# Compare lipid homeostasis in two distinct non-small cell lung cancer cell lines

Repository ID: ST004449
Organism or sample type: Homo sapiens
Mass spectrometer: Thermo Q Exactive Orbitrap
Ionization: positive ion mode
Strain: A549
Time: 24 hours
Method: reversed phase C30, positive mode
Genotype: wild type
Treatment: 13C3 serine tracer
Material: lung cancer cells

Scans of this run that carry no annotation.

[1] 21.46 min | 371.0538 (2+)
[329.157, 3.1], [329.006, 4.2], [325.329, 3.8], [310.995, 3.1], [285.009, 2.8], [268.949, 7.9], [195.036, 100.0], [184.856, 2.6], [152.988, 2.6], [147.065, 7.3], [129.054, 17.1], [118.983, 2.6], [116.968, 50.6], [111.044, 13.4], [101.060, 10.5], [91.057, 3.3], [71.085, 5.2], [57.070, 3.6]

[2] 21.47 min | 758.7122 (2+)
[695.647, 9.8], [637.931, 5.1], [431.398, 18.1], [414.372, 100.0], [412.358, 7.6], [401.977, 4.8], [401.352, 38.2], [386.340, 14.9], [384.325, 73.4], [355.297, 11.8], [131.792, 4.9], [131.085, 12.6], [122.096, 7.1], [117.069, 11.4], [105.070, 59.1], [91.992, 9.1], [74.096, 81.2], [58.065, 5.9]

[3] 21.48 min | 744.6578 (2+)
[667.612, 7.6], [403.367, 26.3], [401.352, 41.3], [400.356, 6.7], [386.341, 100.0], [384.325, 77.1], [355.301, 11.6], [131.085, 11.7], [122.096, 9.4], [117.069, 9.8], [105.070, 52.7], [105.001, 22.3], [85.101, 7.1], [71.085, 9.6], [60.081, 16.4], [60.056, 9.2], [59.060, 8.7], [57.070, 8.6]

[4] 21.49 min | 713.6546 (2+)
[466.543, 3.6], [431.397, 13.1], [414.373, 100.0], [412.354, 6.1], [401.352, 13.0], [387.344, 8.8], [386.340, 15.7], [384.325, 57.9], [357.227, 4.3], [355.299, 9.5], [310.469, 3.7], [283.558, 4.0], [212.340, 4.1], [187.149, 4.3], [131.085, 15.6], [122.096, 6.9], [117.070, 9.1], [105.070, 66.9]

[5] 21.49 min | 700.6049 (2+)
[571.575, 10.3], [518.209, 9.9], [403.368, 11.5], [402.353, 13.1], [401.359, 16.4], [400.344, 10.9], [386.340, 86.3], [385.328, 55.6], [384.325, 35.7], [383.312, 11.8], [382.309, 18.7], [358.311, 16.7], [131.086, 17.4], [122.096, 15.2], [105.070, 100.0], [105.000, 43.1], [71.085, 21.4], [57.070, 17.7]

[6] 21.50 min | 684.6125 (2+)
[648.639, 56.5], [402.358, 38.3], [401.351, 20.6], [386.338, 15.7], [385.329, 100.0], [384.394, 16.3], [384.325, 74.6], [383.390, 48.1], [382.386, 48.1], [381.383, 13.9], [365.360, 11.8], [356.301, 12.3], [355.300, 16.0], [131.085, 29.9], [117.070, 29.4], [105.070, 58.8], [101.115, 15.1], [100.112, 42.0]

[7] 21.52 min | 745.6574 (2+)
[668.614, 8.7], [665.593, 11.3], [404.369, 9.0], [403.368, 6.5], [402.354, 15.5], [401.352, 63.1], [387.345, 43.2], [386.341, 31.8], [385.328, 42.7], [384.325, 100.0], [355.298, 11.6], [145.101, 7.2], [131.086, 16.2], [122.096, 7.9], [117.070, 7.8], [106.073, 9.8], [105.070, 44.1], [60.081, 11.5]

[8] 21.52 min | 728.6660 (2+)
[741.898, 3.7], [665.596, 10.5], [647.630, 4.2], [544.809, 3.6], [403.369, 4.6], [401.352, 37.2], [386.341, 36.8], [384.325, 100.0], [382.386, 7.2], [355.298, 13.2], [201.164, 3.7], [145.101, 4.2], [131.085, 15.6], [122.096, 5.0], [117.070, 12.6], [105.070, 32.1], [83.085, 3.7], [60.081, 5.0]

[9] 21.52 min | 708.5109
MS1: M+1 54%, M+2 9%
[663.450, 12.5], [607.389, 43.6], [551.327, 66.1], [495.264, 100.0], [439.203, 40.7], [383.395, 6.7], [383.138, 12.6], [381.381, 8.9], [372.026, 6.5], [331.699, 6.8], [250.889, 6.4], [208.792, 5.4], [132.079, 5.9]

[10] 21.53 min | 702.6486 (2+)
[666.598, 14.9], [402.355, 48.4], [401.352, 39.8], [385.329, 100.0], [384.325, 86.3], [375.337, 7.1], [368.303, 5.6], [358.310, 22.7], [356.302, 14.9], [355.299, 11.5], [145.101, 9.6], [132.088, 6.6], [131.085, 24.3], [122.096, 6.0], [118.073, 5.4], [117.070, 20.7], [106.073, 6.6], [105.070, 45.2]

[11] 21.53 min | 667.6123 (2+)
[649.651, 50.7], [401.353, 8.2], [386.341, 100.0], [385.407, 27.7], [384.401, 37.0], [384.326, 49.5], [383.393, 41.4], [382.386, 37.3], [381.382, 13.3], [367.374, 10.7], [355.299, 8.8], [145.101, 8.0], [131.085, 17.1], [117.139, 10.7], [117.069, 8.5], [105.070, 77.7], [101.115, 17.8], [100.112, 56.2]

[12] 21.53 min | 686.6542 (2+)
[668.612, 4.6], [404.371, 13.1], [403.368, 13.9], [402.354, 16.9], [401.352, 10.2], [387.344, 100.0], [386.341, 96.2], [385.329, 46.5], [384.325, 36.9], [358.310, 5.1], [356.304, 7.2], [355.299, 6.6], [145.101, 4.8], [131.086, 13.4], [122.096, 11.7], [117.070, 12.4], [106.073, 12.8], [105.070, 81.2]

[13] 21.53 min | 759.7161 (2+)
[432.401, 13.7], [415.376, 51.1], [414.372, 27.6], [401.351, 12.0], [386.340, 7.8], [385.327, 29.5], [384.326, 27.9], [311.155, 6.9], [278.738, 6.1], [201.791, 6.3], [138.187, 6.6], [131.086, 7.9], [117.070, 8.0], [106.073, 11.1], [105.070, 25.7], [75.100, 6.5], [74.096, 65.8], [59.060, 100.0]

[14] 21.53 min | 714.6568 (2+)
[415.375, 8.2], [414.372, 6.3], [403.368, 14.6], [386.341, 100.0], [385.328, 3.6], [384.327, 4.8], [122.096, 4.4], [105.070, 42.4]

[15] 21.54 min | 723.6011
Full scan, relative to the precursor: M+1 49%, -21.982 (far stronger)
[723.601, 100.0], [582.060, 2.1], [527.537, 2.0], [526.107, 2.2], [484.122, 2.2], [272.717, 1.9], [215.255, 2.1], [174.018, 2.0], [122.904, 1.8], [85.959, 1.8], [59.049, 4.4], [54.891, 1.4]

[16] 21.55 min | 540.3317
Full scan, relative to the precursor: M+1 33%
[435.515, 92.2], [397.478, 83.7], [337.987, 91.1], [293.321, 83.4], [190.209, 99.4], [118.937, 95.2], [105.033, 100.0], [101.060, 93.7], [85.028, 76.4]

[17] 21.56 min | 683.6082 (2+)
[647.634, 94.7], [401.352, 32.1], [386.341, 6.6], [384.325, 100.0], [383.390, 67.6], [382.386, 91.6], [381.383, 46.0], [366.363, 15.2], [365.360, 18.1], [364.357, 10.4], [355.299, 13.7], [145.101, 8.7], [131.086, 22.6], [117.139, 11.9], [117.070, 18.9], [105.070, 29.9], [101.115, 17.6], [100.112, 75.6]

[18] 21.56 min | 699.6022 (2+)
[663.578, 15.2], [417.347, 26.8], [401.353, 38.7], [400.360, 11.9], [399.337, 28.6], [384.326, 100.0], [382.310, 37.2], [355.299, 15.3], [159.116, 11.8], [145.101, 13.4], [131.086, 18.5], [122.096, 16.6], [117.070, 19.0], [105.070, 63.9], [105.000, 50.8], [85.101, 14.8], [71.085, 14.8], [57.070, 20.6]

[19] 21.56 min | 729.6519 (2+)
[429.382, 20.8], [412.356, 61.4], [403.370, 4.8], [402.355, 11.1], [401.352, 42.4], [387.344, 9.3], [386.341, 43.2], [385.329, 31.1], [384.326, 100.0], [367.299, 4.7], [355.299, 12.3], [187.148, 5.9], [159.117, 5.0], [145.101, 12.1], [131.085, 32.6], [122.096, 8.9], [117.070, 24.7], [105.070, 58.2]

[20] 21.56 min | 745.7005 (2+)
[665.595, 20.2], [404.371, 9.8], [402.355, 15.0], [401.352, 57.5], [387.344, 40.8], [386.341, 33.3], [385.329, 40.3], [384.326, 100.0], [356.300, 5.7], [355.300, 13.4], [145.101, 10.0], [131.085, 23.7], [122.096, 11.7], [117.070, 11.5], [106.073, 8.5], [105.070, 52.1], [105.000, 7.2], [60.081, 11.3]

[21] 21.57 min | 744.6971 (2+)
[667.606, 8.0], [663.579, 6.6], [403.368, 20.0], [401.352, 36.5], [400.357, 6.5], [399.336, 7.1], [386.341, 100.0], [384.325, 73.9], [382.309, 6.7], [355.299, 12.3], [145.101, 6.3], [131.085, 11.2], [122.096, 8.1], [117.070, 10.2], [105.070, 54.6], [105.000, 9.0], [60.081, 16.0], [59.060, 8.4]

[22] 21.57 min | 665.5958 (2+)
[647.644, 71.6], [384.324, 4.0], [383.399, 95.8], [381.383, 95.6], [366.372, 23.5], [364.356, 23.8], [117.138, 20.7], [105.070, 2.3], [100.112, 100.0], [83.085, 4.4], [55.054, 3.0]

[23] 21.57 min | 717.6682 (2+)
[417.346, 26.6], [402.356, 14.2], [401.352, 42.0], [400.320, 11.4], [399.338, 17.8], [387.344, 46.6], [386.340, 33.2], [385.328, 31.1], [384.325, 100.0], [382.311, 19.7], [372.325, 26.3], [359.313, 11.0], [355.299, 11.8], [145.101, 11.8], [131.085, 22.1], [122.096, 23.0], [117.070, 17.3], [105.070, 96.3]

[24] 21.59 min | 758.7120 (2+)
[431.398, 19.0], [414.372, 100.0], [412.356, 8.8], [403.366, 5.9], [401.351, 35.9], [386.341, 17.8], [384.325, 79.1], [355.299, 9.8], [290.095, 4.6], [131.085, 11.6], [122.096, 6.1], [117.070, 12.9], [105.070, 47.6], [100.814, 5.0], [82.103, 4.6], [74.096, 84.2], [67.536, 4.8], [58.065, 4.7]

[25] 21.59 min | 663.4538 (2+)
[645.627, 19.1], [607.382, 12.4], [551.328, 40.8], [495.265, 100.0], [495.199, 8.5], [439.202, 55.3], [383.139, 19.3], [381.383, 79.0], [364.355, 20.8], [327.075, 8.4], [179.228, 4.7], [177.301, 4.4], [151.201, 4.4], [122.882, 4.9], [117.139, 8.3], [100.112, 44.1], [90.721, 4.7], [57.070, 10.8]

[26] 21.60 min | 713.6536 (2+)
[521.171, 3.5], [483.336, 3.5], [431.398, 11.7], [414.372, 100.0], [412.355, 6.4], [401.352, 13.9], [387.341, 8.1], [386.341, 19.9], [384.325, 38.7], [258.906, 3.6], [145.100, 5.4], [144.120, 3.5], [131.085, 14.9], [122.096, 8.3], [117.070, 8.2], [105.070, 65.6], [91.054, 4.1], [83.718, 3.4]

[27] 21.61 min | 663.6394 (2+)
[651.175, 5.7], [645.629, 30.6], [607.388, 12.7], [551.325, 37.3], [527.374, 5.6], [495.265, 87.0], [459.998, 5.8], [439.203, 50.7], [392.909, 5.0], [383.397, 5.1], [383.139, 25.7], [381.383, 100.0], [364.355, 23.9], [155.196, 5.6], [120.674, 5.5], [117.139, 15.1], [100.112, 50.7], [57.070, 5.4]

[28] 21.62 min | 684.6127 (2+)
[648.639, 57.3], [402.356, 34.4], [401.353, 28.6], [386.340, 14.5], [385.329, 100.0], [384.392, 19.0], [384.326, 81.8], [383.389, 35.7], [382.387, 36.0], [381.383, 17.1], [366.364, 10.9], [365.360, 12.2], [356.301, 14.5], [131.085, 24.9], [117.070, 23.3], [105.070, 63.8], [101.115, 23.4], [100.112, 31.7]

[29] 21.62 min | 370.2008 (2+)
[370.200, 100.0], [352.191, 3.7], [328.154, 7.8], [325.327, 7.8], [324.323, 3.3], [272.310, 1.8], [222.111, 2.3], [199.189, 2.5], [198.184, 3.5], [142.669, 1.7], [133.064, 2.7], [131.048, 1.7], [110.096, 2.3], [107.049, 2.3], [86.060, 3.2], [85.263, 1.8], [84.081, 9.4], [70.065, 2.6]

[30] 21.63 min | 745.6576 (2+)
[665.594, 16.3], [475.881, 6.2], [404.368, 10.3], [403.365, 9.4], [402.355, 20.3], [401.353, 60.6], [387.344, 45.7], [386.341, 40.3], [385.329, 35.1], [384.325, 100.0], [355.299, 15.7], [131.085, 17.9], [122.096, 11.5], [117.070, 13.8], [106.073, 8.6], [105.070, 39.0], [60.081, 13.3], [59.049, 7.2]

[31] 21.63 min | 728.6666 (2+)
[665.592, 11.5], [403.371, 4.1], [401.352, 44.9], [386.341, 37.0], [384.325, 100.0], [382.387, 5.7], [367.298, 5.0], [355.298, 12.1], [313.919, 4.4], [187.148, 5.4], [145.101, 8.8], [131.086, 16.6], [131.036, 4.0], [122.096, 7.3], [117.070, 13.5], [105.070, 40.2], [91.998, 5.1], [60.081, 4.1]

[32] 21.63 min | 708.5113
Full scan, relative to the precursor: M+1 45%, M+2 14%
[607.389, 40.6], [551.329, 56.2], [495.266, 100.0], [439.201, 46.4], [115.073, 5.3], [59.049, 5.0], [58.067, 4.2], [57.070, 6.2], [54.932, 4.3]

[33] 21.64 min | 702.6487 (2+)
[666.599, 12.9], [402.355, 46.0], [401.352, 36.5], [385.329, 100.0], [384.325, 82.9], [375.337, 6.3], [368.302, 4.6], [358.309, 22.0], [356.302, 13.8], [355.299, 11.6], [145.101, 8.8], [132.089, 6.4], [131.085, 21.4], [122.096, 5.1], [118.073, 4.5], [117.070, 18.5], [106.073, 4.8], [105.070, 36.3]

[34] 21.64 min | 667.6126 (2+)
[649.650, 54.1], [386.341, 100.0], [385.404, 24.8], [384.401, 41.0], [384.327, 46.5], [383.393, 42.6], [382.386, 36.6], [381.384, 20.5], [367.373, 12.2], [366.367, 11.0], [266.274, 11.0], [131.085, 17.7], [122.096, 9.2], [117.138, 11.6], [117.070, 14.0], [105.070, 86.3], [101.115, 15.7], [100.112, 62.2]

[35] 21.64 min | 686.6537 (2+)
[668.611, 4.4], [404.371, 14.9], [403.368, 14.5], [402.356, 15.2], [401.351, 9.7], [387.344, 100.0], [386.341, 91.3], [385.329, 56.0], [384.326, 34.1], [358.312, 5.9], [356.303, 7.5], [355.299, 5.2], [145.102, 4.3], [131.085, 18.6], [122.096, 10.6], [117.070, 11.4], [106.073, 17.4], [105.070, 91.7]

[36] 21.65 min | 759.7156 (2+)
[695.929, 6.9], [581.436, 6.8], [415.374, 38.6], [414.372, 25.1], [402.356, 8.5], [401.352, 12.6], [387.345, 6.6], [386.340, 6.6], [385.331, 35.1], [384.325, 33.6], [355.058, 7.5], [157.076, 6.9], [131.085, 9.0], [122.096, 6.7], [117.069, 7.2], [105.070, 26.9], [74.096, 50.7], [59.061, 100.0]

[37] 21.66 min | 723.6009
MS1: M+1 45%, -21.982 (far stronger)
[723.599, 100.0], [675.001, 2.2], [630.996, 2.2], [332.332, 2.2], [247.869, 2.1], [245.030, 1.9], [74.939, 1.5], [68.886, 1.6], [68.089, 1.9], [59.060, 3.3], [59.049, 4.9], [50.991, 1.5]

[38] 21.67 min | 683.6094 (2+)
[647.635, 96.1], [401.352, 30.6], [386.341, 4.6], [384.325, 100.0], [383.390, 64.3], [382.386, 93.3], [381.383, 47.4], [366.363, 14.3], [365.359, 22.3], [364.357, 10.1], [355.298, 12.5], [145.101, 7.8], [131.085, 21.1], [117.139, 12.0], [117.070, 14.6], [105.070, 29.0], [101.115, 18.3], [100.112, 63.8]

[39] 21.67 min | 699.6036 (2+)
[663.579, 10.9], [417.348, 14.0], [401.352, 46.2], [400.358, 20.0], [400.315, 14.4], [399.336, 37.4], [384.325, 100.0], [382.310, 35.2], [355.299, 7.9], [145.101, 11.2], [143.086, 10.6], [131.086, 23.4], [122.096, 12.0], [117.070, 21.3], [105.070, 76.9], [105.000, 20.9], [83.085, 8.2], [71.085, 15.0]

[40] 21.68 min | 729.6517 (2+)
[693.625, 7.6], [429.384, 20.9], [412.356, 55.4], [402.353, 14.5], [401.352, 41.3], [395.327, 6.9], [387.345, 9.9], [386.340, 29.7], [385.329, 26.4], [384.325, 100.0], [383.328, 9.6], [356.299, 5.9], [355.299, 10.7], [145.101, 11.5], [131.085, 30.1], [122.096, 7.2], [117.070, 24.3], [105.070, 50.7]

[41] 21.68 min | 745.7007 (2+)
[668.612, 6.4], [665.592, 16.2], [664.582, 7.8], [404.369, 14.6], [402.354, 18.1], [401.352, 69.5], [387.344, 46.9], [386.341, 41.9], [385.328, 40.0], [384.325, 100.0], [355.299, 13.2], [145.101, 8.9], [131.085, 19.3], [122.096, 8.8], [117.070, 10.4], [106.073, 8.5], [105.070, 57.3], [60.081, 14.9]

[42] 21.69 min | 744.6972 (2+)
[667.612, 4.4], [417.344, 6.2], [403.368, 23.9], [401.352, 34.9], [400.362, 3.9], [399.337, 6.3], [386.341, 100.0], [384.325, 68.6], [382.311, 4.6], [367.298, 4.8], [355.298, 8.0], [131.085, 10.2], [122.096, 7.8], [117.070, 6.0], [105.070, 47.6], [60.081, 14.7], [60.056, 6.9], [59.060, 7.2]

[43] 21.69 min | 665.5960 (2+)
[647.644, 67.6], [384.324, 4.3], [383.399, 95.1], [381.383, 100.0], [366.372, 27.8], [364.357, 25.9], [117.138, 22.9], [100.112, 94.1], [83.085, 4.6]

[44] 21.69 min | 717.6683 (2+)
[417.345, 33.3], [404.371, 9.4], [402.354, 12.7], [401.351, 43.2], [400.320, 14.2], [399.336, 18.9], [387.345, 43.0], [386.341, 39.8], [385.329, 33.5], [384.325, 95.4], [382.308, 22.2], [372.325, 29.2], [355.298, 19.0], [145.101, 11.4], [131.085, 27.9], [122.097, 18.9], [117.070, 17.7], [105.070, 100.0]

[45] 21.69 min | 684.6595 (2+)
[648.637, 60.8], [402.355, 26.7], [401.353, 19.9], [386.341, 17.9], [385.329, 100.0], [384.393, 22.0], [384.325, 62.8], [383.390, 39.3], [382.386, 42.1], [381.383, 11.0], [365.360, 10.1], [356.302, 12.4], [355.301, 12.6], [145.100, 11.2], [131.085, 37.3], [117.070, 24.8], [105.070, 57.5], [100.112, 32.9]

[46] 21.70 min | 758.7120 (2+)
[721.586, 6.1], [695.646, 6.2], [431.398, 24.7], [414.371, 100.0], [412.358, 5.9], [401.352, 41.2], [386.339, 18.4], [384.326, 77.0], [355.299, 15.9], [275.278, 5.3], [192.676, 4.8], [131.086, 13.7], [122.096, 9.8], [117.070, 14.0], [105.070, 54.7], [91.991, 9.2], [74.096, 95.9], [58.065, 7.7]

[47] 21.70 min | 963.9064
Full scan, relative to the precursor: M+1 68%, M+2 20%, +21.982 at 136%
[800.140, 2.8], [645.628, 83.9], [624.388, 2.3], [514.282, 2.9], [484.728, 2.4], [469.011, 2.4], [408.378, 2.3], [381.383, 100.0], [364.357, 25.0], [348.281, 2.5], [234.763, 2.4], [117.139, 4.7], [100.112, 30.9]

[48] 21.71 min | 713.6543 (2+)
[726.359, 4.8], [656.242, 4.0], [431.399, 10.3], [414.372, 100.0], [412.357, 5.6], [401.353, 9.2], [387.348, 4.8], [386.453, 4.3], [386.339, 27.1], [384.326, 51.4], [355.297, 9.0], [216.136, 4.1], [151.537, 4.9], [145.101, 8.7], [131.085, 10.1], [122.097, 7.6], [117.070, 13.3], [105.070, 68.3]

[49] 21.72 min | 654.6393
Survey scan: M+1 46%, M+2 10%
[642.827, 90.8], [496.669, 91.9], [424.840, 71.9], [391.790, 100.0], [314.212, 72.8], [215.819, 92.4], [68.895, 60.8]

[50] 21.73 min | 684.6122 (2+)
[648.637, 70.4], [402.355, 34.0], [401.353, 30.5], [386.342, 16.1], [385.329, 100.0], [384.396, 26.9], [384.325, 81.9], [383.389, 40.4], [382.388, 48.9], [381.383, 12.0], [366.363, 10.9], [365.360, 11.9], [356.301, 13.2], [131.085, 35.9], [117.070, 25.7], [105.070, 62.5], [101.115, 13.6], [100.112, 38.6]

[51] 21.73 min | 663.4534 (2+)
[645.628, 23.3], [622.261, 4.2], [607.389, 7.8], [551.329, 36.7], [495.265, 100.0], [439.203, 52.8], [383.140, 20.7], [381.383, 76.1], [364.357, 20.1], [302.991, 4.3], [299.726, 4.8], [299.418, 4.2], [297.156, 5.8], [166.203, 4.0], [124.411, 4.6], [117.138, 11.1], [100.112, 46.8], [57.070, 9.4]

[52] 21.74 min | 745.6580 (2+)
[665.596, 13.8], [404.371, 10.6], [403.367, 8.9], [402.355, 20.4], [401.353, 66.4], [387.345, 50.7], [386.341, 35.3], [385.328, 34.2], [384.325, 100.0], [367.299, 7.2], [355.298, 12.3], [145.101, 6.6], [131.085, 15.2], [122.097, 9.1], [117.070, 15.9], [105.070, 40.1], [60.081, 12.6], [57.070, 5.8]

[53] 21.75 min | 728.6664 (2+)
[665.593, 10.8], [647.637, 6.7], [403.367, 8.5], [401.351, 50.8], [386.341, 38.4], [384.325, 100.0], [383.388, 4.7], [382.386, 6.1], [367.298, 9.1], [355.299, 10.7], [201.163, 4.5], [145.101, 7.6], [131.085, 21.9], [122.096, 7.0], [117.070, 12.4], [105.070, 39.4], [100.112, 5.5], [60.081, 4.6]

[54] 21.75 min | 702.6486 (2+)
[666.599, 11.8], [402.355, 42.8], [401.352, 41.6], [385.329, 100.0], [384.325, 82.7], [375.336, 4.8], [367.300, 6.0], [358.310, 21.3], [356.302, 10.6], [355.298, 13.6], [159.116, 4.9], [145.101, 9.7], [132.089, 6.3], [131.085, 25.0], [122.096, 5.4], [117.070, 19.6], [106.073, 5.7], [105.070, 37.4]

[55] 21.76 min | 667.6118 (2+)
[649.651, 59.2], [401.349, 7.4], [386.341, 100.0], [385.404, 25.4], [384.401, 36.4], [384.326, 51.0], [383.395, 33.3], [382.385, 43.5], [381.384, 20.3], [367.373, 9.9], [365.358, 8.2], [355.296, 8.7], [131.085, 18.5], [117.139, 13.4], [117.070, 15.3], [105.070, 89.2], [101.115, 20.9], [100.112, 68.3]

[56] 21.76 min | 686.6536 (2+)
[404.371, 14.5], [403.367, 14.7], [402.355, 14.7], [401.353, 11.6], [387.344, 100.0], [386.341, 90.8], [385.329, 53.8], [384.326, 33.4], [358.311, 5.7], [356.302, 8.5], [355.298, 6.2], [145.101, 5.6], [132.089, 4.5], [131.085, 19.3], [122.096, 12.5], [117.070, 14.1], [106.073, 19.4], [105.070, 95.7]

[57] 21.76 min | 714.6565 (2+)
[415.376, 8.4], [414.373, 8.5], [403.367, 14.2], [402.352, 2.3], [386.341, 100.0], [385.326, 4.4], [384.326, 6.7], [122.096, 6.7], [105.070, 45.4]

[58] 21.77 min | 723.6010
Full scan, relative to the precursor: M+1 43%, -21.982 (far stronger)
[723.600, 100.0], [699.604, 2.0], [487.034, 2.0], [434.164, 2.0], [124.141, 1.9], [121.058, 1.9], [100.112, 1.7], [59.061, 2.5], [59.049, 2.5]

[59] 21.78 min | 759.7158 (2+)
[606.859, 7.2], [473.837, 7.9], [432.400, 8.4], [431.399, 10.9], [415.374, 42.3], [414.372, 26.9], [402.355, 10.4], [401.352, 12.8], [385.328, 34.0], [384.325, 27.0], [278.307, 6.0], [259.618, 7.2], [131.086, 7.6], [105.070, 31.1], [74.096, 75.6], [59.061, 100.0], [58.065, 7.7], [57.834, 6.7]

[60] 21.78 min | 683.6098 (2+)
[647.635, 100.0], [401.352, 32.4], [384.325, 91.8], [383.390, 66.9], [382.386, 99.6], [381.383, 44.5], [367.300, 5.7], [366.364, 13.5], [365.360, 25.4], [364.357, 11.8], [355.298, 15.1], [145.101, 9.7], [131.085, 21.9], [117.138, 11.6], [117.070, 15.3], [105.070, 32.0], [101.115, 20.0], [100.112, 62.5]

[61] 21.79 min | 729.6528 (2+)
[693.627, 5.9], [666.593, 6.0], [429.385, 26.2], [412.357, 52.1], [402.355, 14.0], [401.352, 48.0], [387.344, 10.3], [386.341, 34.4], [385.328, 29.9], [384.326, 100.0], [384.276, 5.2], [355.299, 12.3], [215.178, 5.7], [145.101, 12.6], [131.085, 31.4], [122.096, 6.2], [117.070, 24.8], [105.070, 51.1]

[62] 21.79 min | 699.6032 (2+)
[663.583, 10.4], [417.344, 20.3], [401.351, 43.4], [400.356, 24.6], [400.313, 10.5], [399.337, 31.7], [384.326, 100.0], [382.310, 38.4], [355.301, 11.4], [353.282, 7.7], [185.133, 7.1], [169.100, 7.0], [145.101, 10.1], [131.085, 21.7], [122.096, 12.5], [117.070, 18.0], [105.070, 65.9], [105.000, 21.6]

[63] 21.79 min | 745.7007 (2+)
[665.592, 17.3], [404.373, 11.8], [403.370, 7.8], [402.355, 11.7], [401.353, 60.7], [387.345, 41.6], [386.341, 42.2], [385.329, 33.0], [384.325, 100.0], [356.300, 6.8], [355.297, 12.1], [131.085, 19.2], [122.096, 7.6], [117.070, 10.8], [106.073, 7.0], [105.070, 43.2], [60.081, 11.2], [60.056, 6.0]

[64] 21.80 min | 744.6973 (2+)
[667.609, 9.0], [417.347, 6.5], [403.367, 31.4], [401.352, 42.3], [399.335, 5.5], [386.341, 100.0], [384.326, 82.1], [382.309, 8.7], [355.298, 11.4], [145.101, 5.3], [131.086, 12.9], [122.096, 8.6], [117.070, 11.1], [105.070, 54.3], [91.991, 5.3], [60.081, 12.6], [60.056, 6.2], [59.060, 9.2]

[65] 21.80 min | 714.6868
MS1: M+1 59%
[415.376, 7.0], [414.372, 6.5], [403.368, 13.4], [386.341, 100.0], [385.329, 4.2], [384.326, 6.1], [131.085, 2.5], [122.096, 5.0], [105.070, 41.2]

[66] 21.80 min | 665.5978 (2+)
[647.644, 67.8], [384.326, 4.5], [383.399, 100.0], [381.383, 96.8], [366.373, 19.4], [364.356, 24.3], [117.139, 19.8], [105.070, 2.2], [100.112, 93.9], [91.998, 2.4], [83.085, 4.2]

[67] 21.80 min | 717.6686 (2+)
[417.348, 25.4], [404.370, 14.2], [402.355, 12.0], [401.351, 38.2], [400.320, 13.6], [399.336, 18.9], [387.344, 50.8], [386.341, 37.5], [385.328, 27.2], [384.325, 100.0], [382.309, 17.6], [372.326, 25.6], [355.299, 16.2], [145.101, 14.0], [131.086, 22.8], [122.097, 22.9], [117.070, 18.6], [105.070, 95.9]

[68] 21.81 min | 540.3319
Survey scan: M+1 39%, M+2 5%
[399.402, 94.6], [387.292, 90.8], [354.949, 97.8], [103.261, 100.0], [71.272, 78.9], [68.385, 75.3]

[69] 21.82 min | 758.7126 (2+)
[695.633, 6.9], [431.400, 21.4], [414.372, 95.8], [401.352, 41.7], [392.996, 5.4], [386.341, 16.1], [384.325, 74.0], [355.298, 17.0], [243.086, 5.2], [157.196, 5.1], [145.101, 6.2], [131.086, 9.4], [122.096, 5.9], [117.070, 11.7], [105.070, 62.4], [95.085, 6.1], [74.096, 100.0], [58.065, 13.6]

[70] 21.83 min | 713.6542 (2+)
[557.267, 4.5], [516.265, 4.3], [486.522, 4.4], [431.397, 12.4], [414.373, 100.0], [403.365, 4.4], [401.352, 14.9], [386.341, 26.7], [384.326, 62.5], [355.300, 10.8], [351.643, 4.5], [204.548, 4.4], [145.101, 7.0], [131.085, 17.1], [122.096, 10.8], [117.070, 13.9], [105.070, 80.4], [84.623, 4.3]

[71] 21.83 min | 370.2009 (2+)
[370.201, 100.0], [355.239, 2.3], [352.191, 4.8], [328.154, 9.3], [325.329, 9.8], [324.324, 2.6], [199.188, 2.9], [198.185, 4.2], [164.820, 1.9], [135.744, 1.6], [133.064, 2.2], [106.183, 1.7], [89.705, 1.8], [88.955, 1.7], [86.060, 4.2], [84.081, 7.6], [57.393, 1.4], [50.019, 1.3]

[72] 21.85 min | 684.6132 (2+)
[648.636, 57.2], [402.355, 33.8], [401.352, 23.5], [386.340, 18.3], [385.329, 100.0], [384.391, 21.7], [384.326, 79.2], [383.389, 58.8], [382.386, 43.4], [381.383, 15.8], [356.304, 10.9], [355.299, 11.3], [145.101, 11.3], [131.085, 26.3], [117.070, 28.2], [106.073, 10.8], [105.070, 50.6], [100.112, 40.0]

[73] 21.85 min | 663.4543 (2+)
[645.634, 33.7], [607.388, 16.8], [551.330, 36.3], [495.265, 87.5], [439.203, 48.8], [431.812, 6.5], [383.397, 8.8], [383.139, 23.3], [381.384, 100.0], [364.354, 26.4], [327.077, 7.4], [258.005, 5.4], [215.835, 5.5], [209.894, 5.2], [141.226, 5.1], [117.139, 12.9], [100.112, 57.0], [57.070, 8.8]

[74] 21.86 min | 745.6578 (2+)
[665.596, 11.9], [404.369, 8.1], [403.368, 9.1], [402.355, 19.7], [401.353, 66.4], [387.345, 48.9], [386.340, 37.8], [385.329, 43.2], [384.326, 100.0], [356.305, 5.5], [355.300, 14.1], [131.086, 18.0], [122.096, 8.5], [117.070, 11.6], [106.073, 13.3], [105.070, 38.7], [91.991, 6.8], [60.081, 8.3]
